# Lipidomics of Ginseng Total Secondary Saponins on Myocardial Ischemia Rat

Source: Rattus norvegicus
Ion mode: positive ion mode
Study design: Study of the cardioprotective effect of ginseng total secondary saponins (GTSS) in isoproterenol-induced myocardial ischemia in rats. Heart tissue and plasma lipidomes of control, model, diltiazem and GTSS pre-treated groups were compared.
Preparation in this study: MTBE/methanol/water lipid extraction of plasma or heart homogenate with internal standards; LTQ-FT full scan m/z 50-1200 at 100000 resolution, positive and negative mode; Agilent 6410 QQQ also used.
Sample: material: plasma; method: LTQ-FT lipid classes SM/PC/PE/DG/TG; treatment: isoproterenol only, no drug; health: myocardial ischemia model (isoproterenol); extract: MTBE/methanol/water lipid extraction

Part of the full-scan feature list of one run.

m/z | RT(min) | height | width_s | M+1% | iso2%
836.770 | 16.12 | 9.0e4 | 8 | 75 | -
810.755 | 16.12 | 5.2e4 | 8 | 52 | -
914.818 | 16.13 | 4.3e4 | 9 | 56 | -
782.569 | 16.13 | 2.2e4 | 19 | - | -
921.731 | 16.13 | 1.6e4 | 11 | - | -
875.813 | 16.13 | 1.0e4 | 7 | - | -
926.775 | 16.15 | 1.8e4 | 11 | - | -
927.821 | 16.16 | 2.7e5 | 17 | 31 | -
809.622 | 16.16 | 2.2e4 | 10 | - | -
899.789 | 16.16 | 1.7e4 | 12 | - | -
900.763 | 16.16 | 1.7e4 | 8 | - | -
566.428 | 16.18 | 2.4e4 | 8 | - | -
931.773 | 16.20 | 3.9e4 | 9 | 61 | -
786.601 | 16.20 | 3.3e4 | 17 | - | -
696.538 | 16.20 | 1.8e4 | 8 | - | -
948.749 | 16.20 | 1.4e4 | 9 | - | -
922.735 | 16.20 | 1.4e4 | 7 | - | -
588.409 | 16.24 | 1.6e4 | 9 | - | -
811.604 | 16.26 | 1.8e4 | 10 | - | -
934.860 | 16.27 | 2.1e4 | 6 | - | -
922.787 | 16.29 | 1.8e4 | 6 | - | -
978.849 | 16.33 | 1.4e4 | 11 | - | -
929.836 | 16.38 | 1.1e5 | 13 | 33 | -
882.760 | 16.38 | 5.5e4 | 17 | - | -
907.773 | 16.41 | 4.0e4 | 12 | - | -
876.881 | 16.42 | 2.9e4 | 5 | - | -
824.770 | 16.44 | 1.3e5 | 10 | 80 | -
953.829 | 16.44 | 5.1e4 | 9 | 60 | -
876.801 | 16.45 | 3.0e6 | 9 | 58 | 19
902.817 | 16.45 | 1.1e6 | 10 | 65 | 19
850.786 | 16.45 | 7.4e5 | 10 | 68 | 18
928.833 | 16.45 | 1.8e5 | 12 | - | -
927.812 | 16.45 | 1.4e5 | 7 | - | -
881.757 | 16.45 | 8.6e4 | 14 | - | -
438.400 | 16.45 | 6.2e4 | 10 | 57 | -
897.731 | 16.45 | 6.0e4 | 14 | - | -
793.599 | 16.47 | 4.2e4 | 9 | - | -
577.519 | 16.47 | 3.5e4 | 8 | - | -
855.741 | 16.47 | 2.8e4 | 14 | - | -
701.493 | 16.59 | 1.9e5 | 46 | 37 | -
759.573 | 16.60 | 2.4e4 | 11 | - | -
873.774 | 16.60 | 1.6e4 | 26 | - | -
690.618 | 16.60 | 1.1e4 | 9 | - | -
900.802 | 16.62 | 1.8e4 | 18 | - | -
872.771 | 16.67 | 2.8e4 | 30 | - | -
811.604 | 16.67 | 2.4e4 | 29 | - | -
816.587 | 16.67 | 9.1e3 | 8 | - | -
922.786 | 16.68 | 1.7e4 | 20 | - | -
896.771 | 16.68 | 1.1e4 | 13 | - | -
936.875 | 16.71 | 6.7e4 | 7 | 55 | 25
922.859 | 16.71 | 1.2e4 | 7 | - | -
890.817 | 16.73 | 1.3e5 | 11 | 58 | 16
864.802 | 16.73 | 8.3e4 | 12 | 66 | 18
838.786 | 16.73 | 6.2e4 | 10 | 45 | -
916.833 | 16.73 | 5.9e4 | 11 | 48 | -
703.576 | 16.73 | 9.5e3 | 6 | - | -
954.849 | 16.74 | 4.2e4 | 16 | 72 | 16
942.849 | 16.74 | 1.6e4 | 9 | - | -
923.789 | 16.74 | 1.1e4 | 21 | - | -
403.233 | 16.74 | 9.1e3 | 16 | - | -
834.602 | 16.79 | 1.3e4 | 6 | - | -
681.518 | 16.79 | 9.1e3 | 17 | - | -
943.852 | 16.80 | 1.3e4 | 7 | - | -
980.864 | 16.80 | 1.1e4 | 10 | - | -
933.787 | 16.80 | 9.5e3 | 5 | - | -
813.685 | 16.80 | 9.2e3 | 7 | - | -
588.409 | 16.82 | 2.2e4 | 14 | - | -
901.805 | 16.82 | 1.3e4 | 19 | - | -
921.773 | 16.82 | 9.4e3 | 6 | - | -
760.585 | 16.82 | 8.6e3 | 16 | - | -
703.500 | 16.84 | 1.4e4 | 19 | - | -
717.468 | 16.84 | 1.1e4 | 7 | - | -
904.824 | 16.84 | 9.9e3 | 5 | - | -
425.215 | 16.87 | 1.0e4 | 7 | - | -
703.575 | 16.87 | 8.5e3 | 5 | - | -
912.874 | 16.97 | 1.4e4 | 6 | 73 | -
935.803 | 16.99 | 1.4e4 | 9 | - | -
956.865 | 17.02 | 5.9e4 | 14 | - | -
936.875 | 17.02 | 4.5e4 | 9 | 70 | -
696.538 | 17.04 | 1.8e4 | 9 | - | -
930.848 | 17.05 | 1.8e5 | 12 | 65 | 21
982.880 | 17.05 | 2.8e4 | 12 | - | -
632.634 | 17.05 | 2.2e4 | 9 | - | -
904.833 | 17.07 | 4.6e5 | 12 | - | -
852.801 | 17.07 | 2.0e5 | 11 | 60 | -
906.840 | 17.07 | 9.5e4 | 11 | 29 | -
883.772 | 17.07 | 5.5e4 | 12 | 56 | -
957.869 | 17.07 | 4.4e4 | 15 | - | -
878.817 | 17.08 | 5.2e5 | 11 | 63 | 20
899.745 | 17.08 | 2.1e4 | 13 | 79 | -
926.766 | 17.08 | 1.5e4 | 8 | - | -
879.782 | 17.08 | 1.1e4 | 10 | - | -
909.789 | 17.10 | 3.5e4 | 11 | 68 | -
874.735 | 17.10 | 1.3e4 | 8 | - | -
905.836 | 17.11 | 3.0e5 | 11 | - | -
854.808 | 17.11 | 3.6e4 | 9 | - | -
925.762 | 17.13 | 2.3e4 | 13 | - | -
809.622 | 17.13 | 1.7e4 | 47 | - | -
878.780 | 17.13 | 1.4e4 | 8 | - | -
834.602 | 17.13 | 1.3e4 | 18 | - | -
566.428 | 17.14 | 2.0e4 | 21 | - | -
811.604 | 17.16 | 1.8e4 | 31 | - | -
783.574 | 17.17 | 1.1e4 | 7 | - | -
903.821 | 17.20 | 8.9e3 | 10 | - | -
810.626 | 17.24 | 9.9e3 | 26 | - | -
787.604 | 17.28 | 2.0e4 | 19 | - | -
696.538 | 17.28 | 1.3e4 | 24 | - | -
862.823 | 17.30 | 1.8e4 | 8 | - | -
888.838 | 17.30 | 1.4e4 | 8 | - | -
836.806 | 17.30 | 9.4e3 | 7 | - | -
425.215 | 17.34 | 1.2e4 | 20 | - | -
892.833 | 17.36 | 4.4e4 | 13 | 62 | -
921.774 | 17.39 | 8.9e3 | 6 | - | -
983.883 | 17.41 | 1.3e4 | 7 | - | -
681.516 | 17.41 | 8.1e3 | 8 | - | -
918.849 | 17.42 | 4.6e4 | 11 | 62 | 24
866.817 | 17.42 | 3.1e4 | 11 | 67 | -
944.864 | 17.42 | 2.3e4 | 8 | 70 | -
956.865 | 17.44 | 1.7e4 | 10 | - | -
848.771 | 17.44 | 7.6e3 | 14 | - | -
982.880 | 17.45 | 1.8e4 | 8 | - | -
970.880 | 17.47 | 1.8e4 | 8 | 75 | -
957.867 | 17.47 | 1.7e4 | 5 | - | -
783.573 | 17.48 | 1.2e4 | 14 | - | -
1008.895 | 17.53 | 1.1e4 | 10 | 54 | -
815.700 | 17.53 | 8.4e3 | 10 | - | -
403.233 | 17.53 | 8.0e3 | 10 | - | -
794.602 | 17.53 | 7.2e3 | 19 | - | -
872.771 | 17.59 | 2.0e4 | 52 | - | -
888.874 | 17.66 | 1.4e4 | 11 | - | -
937.820 | 17.72 | 1.2e4 | 12 | - | -
703.501 | 17.73 | 1.1e4 | 16 | - | -
900.800 | 17.76 | 8.4e3 | 4 | - | -
906.849 | 17.78 | 1.3e5 | 11 | 70 | 17
880.833 | 17.78 | 1.1e5 | 9 | 55 | 20
932.864 | 17.78 | 1.0e5 | 12 | 73 | 24
958.880 | 17.78 | 9.3e4 | 13 | 64 | 22
984.896 | 17.78 | 5.0e4 | 13 | 62 | 21
1010.912 | 17.78 | 1.8e4 | 8 | - | -
696.538 | 17.83 | 1.6e4 | 21 | - | -
794.602 | 17.87 | 8.0e3 | 10 | - | -
681.516 | 17.90 | 1.1e4 | 12 | - | -
760.585 | 17.92 | 1.2e4 | 27 | - | -
922.786 | 17.92 | 1.1e4 | 7 | - | -
896.770 | 17.94 | 8.5e3 | 35 | - | -
806.570 | 17.97 | 1.5e4 | 35 | - | -
900.802 | 18.03 | 7.7e3 | 19 | - | -
809.622 | 18.06 | 1.6e4 | 14 | - | -
877.806 | 18.08 | 1.2e4 | 22 | - | -
890.853 | 18.09 | 2.0e4 | 11 | 63 | -
921.774 | 18.11 | 1.0e4 | 19 | - | -
920.864 | 18.12 | 3.1e4 | 12 | 60 | -
972.896 | 18.15 | 1.8e4 | 14 | 78 | -
1011.916 | 18.15 | 1.1e4 | 9 | - | -
946.881 | 18.17 | 4.2e4 | 11 | - | -
703.575 | 18.19 | 7.9e3 | 24 | - | -
588.410 | 18.20 | 2.6e4 | 96 | - | -
894.848 | 18.20 | 1.6e4 | 10 | - | -
1010.913 | 18.20 | 1.3e4 | 15 | - | -
783.572 | 18.20 | 1.1e4 | 28 | - | -
922.787 | 18.20 | 9.8e3 | 24 | - | -
947.883 | 18.22 | 2.6e4 | 13 | - | -
984.895 | 18.23 | 1.3e4 | 10 | 71 | -
425.215 | 18.42 | 1.6e4 | 11 | - | -
703.500 | 18.45 | 8.7e3 | 14 | - | -
934.880 | 18.51 | 5.1e4 | 13 | 71 | 22
986.912 | 18.55 | 7.9e4 | 13 | 60 | 20
960.896 | 18.55 | 7.5e4 | 14 | 77 | 25
1012.928 | 18.55 | 2.5e4 | 14 | 78 | -
908.864 | 18.58 | 3.0e4 | 9 | 58 | -
873.773 | 18.64 | 8.8e3 | 20 | - | -
813.684 | 18.70 | 8.7e3 | 23 | - | -
877.806 | 18.77 | 8.0e3 | 12 | - | -
920.771 | 18.80 | 1.6e4 | 17 | - | -
922.787 | 18.83 | 1.0e4 | 13 | - | -
807.573 | 18.83 | 7.5e3 | 12 | - | -
892.869 | 18.84 | 8.2e3 | 11 | - | -
1000.927 | 18.86 | 8.9e3 | 19 | - | -
949.899 | 18.88 | 1.5e4 | 14 | - | -
866.853 | 18.88 | 9.1e3 | 11 | - | -
815.700 | 18.88 | 8.2e3 | 28 | - | -
896.770 | 18.94 | 9.3e3 | 36 | - | -
948.896 | 18.95 | 1.9e4 | 16 | - | -
922.880 | 18.95 | 1.7e4 | 13 | 70 | -
974.911 | 18.97 | 2.1e4 | 13 | 84 | -
898.787 | 18.97 | 1.1e4 | 35 | - | -
877.805 | 19.08 | 7.2e3 | 7 | - | -
413.266 | 19.11 | 1.3e4 | 30 | - | -
923.790 | 19.13 | 7.5e3 | 24 | - | -
681.519 | 19.25 | 9.1e3 | 9 | - | -
813.684 | 19.25 | 8.7e3 | 24 | - | -
1015.947 | 19.27 | 1.9e4 | 12 | - | -
807.572 | 19.30 | 8.4e3 | 15 | - | -
1014.943 | 19.32 | 2.4e4 | 12 | - | -
962.912 | 19.33 | 4.2e4 | 13 | 76 | -
794.603 | 19.35 | 9.0e3 | 7 | - | -
988.927 | 19.36 | 4.9e4 | 14 | 80 | 25
1016.948 | 19.36 | 8.4e3 | 9 | - | -
964.918 | 19.38 | 1.1e4 | 8 | - | -
815.701 | 19.43 | 7.5e3 | 10 | - | -
936.896 | 19.44 | 1.9e4 | 11 | 70 | -
760.586 | 19.55 | 9.2e3 | 9 | - | -
794.603 | 19.63 | 8.0e3 | 18 | - | -
696.538 | 19.77 | 1.1e4 | 19 | - | -
950.911 | 19.79 | 1.2e4 | 9 | - | -
873.774 | 19.80 | 7.7e3 | 20 | - | -
976.926 | 19.82 | 1.4e4 | 13 | - | -
896.771 | 19.82 | 8.8e3 | 10 | - | -
873.774 | 20.07 | 9.5e3 | 10 | - | -
1016.959 | 20.18 | 1.4e4 | 12 | 75 | -
921.774 | 20.20 | 7.8e3 | 27 | - | -
990.942 | 20.21 | 2.1e4 | 14 | 68 | -
425.214 | 20.21 | 1.9e4 | 6 | - | -
965.931 | 20.21 | 1.2e4 | 12 | - | -
813.685 | 20.24 | 7.3e3 | 31 | - | -
964.927 | 20.28 | 1.7e4 | 9 | - | -
794.602 | 20.31 | 7.5e3 | 26 | - | -
896.771 | 20.35 | 8.7e3 | 9 | 64 | -
922.787 | 20.37 | 7.8e3 | 21 | 62 | -
834.600 | 20.50 | 9.3e3 | 35 | - | -
803.544 | 20.67 | 1.1e4 | 11 | - | -
425.215 | 20.97 | 1.6e4 | 55 | - | -
813.684 | 20.99 | 8.0e3 | 24 | - | -
803.543 | 21.13 | 7.5e3 | 9 | - | -
425.215 | 21.38 | 2.2e4 | 77 | - | -
783.572 | 21.38 | 1.3e4 | 9 | - | -
703.575 | 21.38 | 8.6e3 | 7 | - | -
922.787 | 21.55 | 8.1e3 | 22 | - | -
813.684 | 21.55 | 7.2e3 | 28 | - | -
896.770 | 21.84 | 1.0e4 | 22 | - | -
815.699 | 21.84 | 7.2e3 | 28 | - | -
922.787 | 22.39 | 7.8e3 | 46 | - | -
760.586 | 22.77 | 9.6e3 | 10 | - | -
813.684 | 23.01 | 7.4e3 | 27 | - | -
810.624 | 23.25 | 7.9e3 | 10 | - | -
794.603 | 23.42 | 8.0e3 | 4 | - | -
